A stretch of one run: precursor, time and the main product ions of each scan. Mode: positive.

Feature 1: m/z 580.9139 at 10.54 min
LARGE, >30%: m/z 117.0928, 133.0845, 144.0754

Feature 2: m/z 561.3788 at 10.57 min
LARGE, >30%: m/z 561.3766, 561.8785
MEDIUM, 5-30%: m/z 560.3687

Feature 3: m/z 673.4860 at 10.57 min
LARGE, >30%: m/z 673.4860
MEDIUM, 5-30%: m/z 670.4514, 670.9609, 671.4542, 671.9470
SMALL, <5%: m/z 191.1259, 259.2240

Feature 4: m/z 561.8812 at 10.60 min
LARGE, >30%: m/z 561.8796
MEDIUM, 5-30%: m/z 559.4150

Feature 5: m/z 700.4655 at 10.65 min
LARGE, >30%: m/z 700.4640
MEDIUM, 5-30%: m/z 698.4570

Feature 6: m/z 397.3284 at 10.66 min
LARGE, >30%: m/z 397.3283
MEDIUM, 5-30%: m/z 382.4037

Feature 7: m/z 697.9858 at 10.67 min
LARGE, >30%: m/z 627.3685

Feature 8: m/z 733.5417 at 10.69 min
LARGE, >30%: m/z 733.5424
SMALL, <5%: m/z 730.4851, 730.9785

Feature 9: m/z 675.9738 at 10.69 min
LARGE, >30%: m/z 117.0947, 133.0864, 233.1767, 641.3645, 673.4758, 674.4420, 674.4597

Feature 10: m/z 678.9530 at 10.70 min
LARGE, >30%: m/z 678.9520
MEDIUM, 5-30%: m/z 677.4353
SMALL, <5%: m/z 191.1243

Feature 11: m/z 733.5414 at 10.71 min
LARGE, >30%: m/z 733.5422
MEDIUM, 5-30%: m/z 730.4695, 731.4717
SMALL, <5%: m/z 730.9861, 731.9675

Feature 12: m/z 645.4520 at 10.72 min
LARGE, >30%: m/z 645.4532
MEDIUM, 5-30%: m/z 599.4461
SMALL, <5%: m/z 177.1130, 207.1458, 221.1542, 541.4147, 600.4504, 643.4791

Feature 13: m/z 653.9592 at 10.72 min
LARGE, >30%: m/z 117.0885, 177.1093, 597.3424, 598.3426

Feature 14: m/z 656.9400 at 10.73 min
LARGE, >30%: m/z 656.9404
MEDIUM, 5-30%: m/z 539.3002
SMALL, <5%: m/z 654.0664

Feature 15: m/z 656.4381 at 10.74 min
LARGE, >30%: m/z 656.4395
MEDIUM, 5-30%: m/z 133.0880
SMALL, <5%: m/z 117.0927

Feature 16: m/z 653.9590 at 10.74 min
LARGE, >30%: m/z 652.4111

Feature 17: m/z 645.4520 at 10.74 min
LARGE, >30%: m/z 645.4530
MEDIUM, 5-30%: m/z 171.1777, 599.4594
SMALL, <5%: m/z 643.4691

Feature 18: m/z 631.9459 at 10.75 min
LARGE, >30%: m/z 629.4192, 629.4550, 630.0812, 630.4113

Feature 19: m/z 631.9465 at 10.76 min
LARGE, >30%: m/z 117.0922, 147.1011, 171.1737, 175.1385, 177.1174, 437.2268, 629.4506, 630.0699, 630.4221

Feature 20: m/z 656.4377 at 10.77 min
LARGE, >30%: m/z 656.4382
MEDIUM, 5-30%: m/z 177.1114
SMALL, <5%: m/z 117.0920, 133.0871

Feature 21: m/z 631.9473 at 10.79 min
LARGE, >30%: m/z 133.0875, 487.3228, 629.4576, 630.4010

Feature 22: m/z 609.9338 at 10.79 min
LARGE, >30%: m/z 117.0919, 233.1756

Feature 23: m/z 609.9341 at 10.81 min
LARGE, >30%: m/z 133.0835, 175.1356, 393.2106

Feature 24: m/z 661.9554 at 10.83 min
LARGE, >30%: m/z 133.0871, 144.0788, 177.1121, 659.4675, 660.0863, 660.4262

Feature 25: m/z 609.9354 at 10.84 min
LARGE, >30%: m/z 171.1762

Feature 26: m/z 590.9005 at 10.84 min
LARGE, >30%: m/z 590.3997, 590.9009, 591.3980

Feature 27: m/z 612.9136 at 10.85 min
LARGE, >30%: m/z 612.9148
MEDIUM, 5-30%: m/z 611.3985

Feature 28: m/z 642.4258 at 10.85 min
LARGE, >30%: m/z 642.4234
MEDIUM, 5-30%: m/z 133.0845, 166.0896, 177.1140
SMALL, <5%: m/z 144.0793

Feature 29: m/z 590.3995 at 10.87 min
LARGE, >30%: m/z 590.3978
MEDIUM, 5-30%: m/z 587.4487
SMALL, <5%: m/z 581.3591

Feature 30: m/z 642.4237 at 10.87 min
LARGE, >30%: m/z 642.4227
MEDIUM, 5-30%: m/z 166.0896, 177.1142, 640.4274
SMALL, <5%: m/z 171.1817

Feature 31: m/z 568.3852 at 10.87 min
LARGE, >30%: m/z 568.3865
MEDIUM, 5-30%: m/z 567.8842

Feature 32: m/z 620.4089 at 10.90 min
LARGE, >30%: m/z 620.4091
MEDIUM, 5-30%: m/z 133.0841, 144.0765
SMALL, <5%: m/z 166.0901, 613.3422, 618.4015

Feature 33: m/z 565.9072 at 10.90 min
LARGE, >30%: m/z 311.2949

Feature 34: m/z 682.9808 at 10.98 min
LARGE, >30%: m/z 117.0929, 175.1321

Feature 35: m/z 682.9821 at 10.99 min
LARGE, >30%: m/z 133.0865, 171.1765, 175.1330, 233.1727, 283.2680

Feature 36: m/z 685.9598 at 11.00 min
LARGE, >30%: m/z 685.9591
MEDIUM, 5-30%: m/z 171.1768, 683.7737, 684.4476

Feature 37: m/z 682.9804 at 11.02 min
LARGE, >30%: m/z 117.0897, 171.1773, 175.1337

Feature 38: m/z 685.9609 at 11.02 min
LARGE, >30%: m/z 685.9595
MEDIUM, 5-30%: m/z 683.4432, 684.4513

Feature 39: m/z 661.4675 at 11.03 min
LARGE, >30%: m/z 611.3581

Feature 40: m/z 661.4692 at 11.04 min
LARGE, >30%: m/z 117.0940, 171.1731, 175.1309, 177.1085

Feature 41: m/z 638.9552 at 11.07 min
LARGE, >30%: m/z 451.2513, 625.3761

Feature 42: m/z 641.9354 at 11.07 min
LARGE, >30%: m/z 641.9354
MEDIUM, 5-30%: m/z 639.7536, 640.4318

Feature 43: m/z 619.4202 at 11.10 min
LARGE, >30%: m/z 619.4208
SMALL, <5%: m/z 617.4606

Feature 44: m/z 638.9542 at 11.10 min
LARGE, >30%: m/z 133.0862, 284.2694

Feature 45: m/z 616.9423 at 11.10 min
LARGE, >30%: m/z 133.0861, 171.1738, 487.3196, 615.4409

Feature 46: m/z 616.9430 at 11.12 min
LARGE, >30%: m/z 117.0910, 133.0903, 233.1854, 429.2867

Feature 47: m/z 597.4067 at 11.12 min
LARGE, >30%: m/z 597.4089
MEDIUM, 5-30%: m/z 595.3997

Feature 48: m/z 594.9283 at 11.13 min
LARGE, >30%: m/z 171.1749, 429.2729, 593.3889

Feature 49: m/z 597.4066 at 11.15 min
LARGE, >30%: m/z 597.4061
SMALL, <5%: m/z 171.1678, 429.2769

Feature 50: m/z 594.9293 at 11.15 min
LARGE, >30%: m/z 117.0923, 133.0859

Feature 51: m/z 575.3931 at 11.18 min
LARGE, >30%: m/z 575.3932
SMALL, <5%: m/z 574.8882

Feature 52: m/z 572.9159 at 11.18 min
LARGE, >30%: m/z 117.0918, 133.0844, 571.4072

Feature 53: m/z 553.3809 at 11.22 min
LARGE, >30%: m/z 553.3818
SMALL, <5%: m/z 133.0896

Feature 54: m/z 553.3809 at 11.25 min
LARGE, >30%: m/z 553.3819
MEDIUM, 5-30%: m/z 552.3765, 552.8759

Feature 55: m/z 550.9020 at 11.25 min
LARGE, >30%: m/z 171.1378

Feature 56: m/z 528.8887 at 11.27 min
LARGE, >30%: m/z 527.3929, 528.3979

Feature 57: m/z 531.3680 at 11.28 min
LARGE, >30%: m/z 531.3688

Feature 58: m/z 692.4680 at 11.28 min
LARGE, >30%: m/z 692.4648
MEDIUM, 5-30%: m/z 175.1314, 689.5164, 690.5274

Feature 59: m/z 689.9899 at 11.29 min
LARGE, >30%: m/z 133.0873, 171.1767, 688.1141

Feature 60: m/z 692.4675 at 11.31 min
LARGE, >30%: m/z 689.5172, 690.5204, 692.4667
MEDIUM, 5-30%: m/z 371.2400

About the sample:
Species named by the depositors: Homo sapiens
Mass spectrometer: maXis
Sample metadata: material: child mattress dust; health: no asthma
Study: Mattress Dust
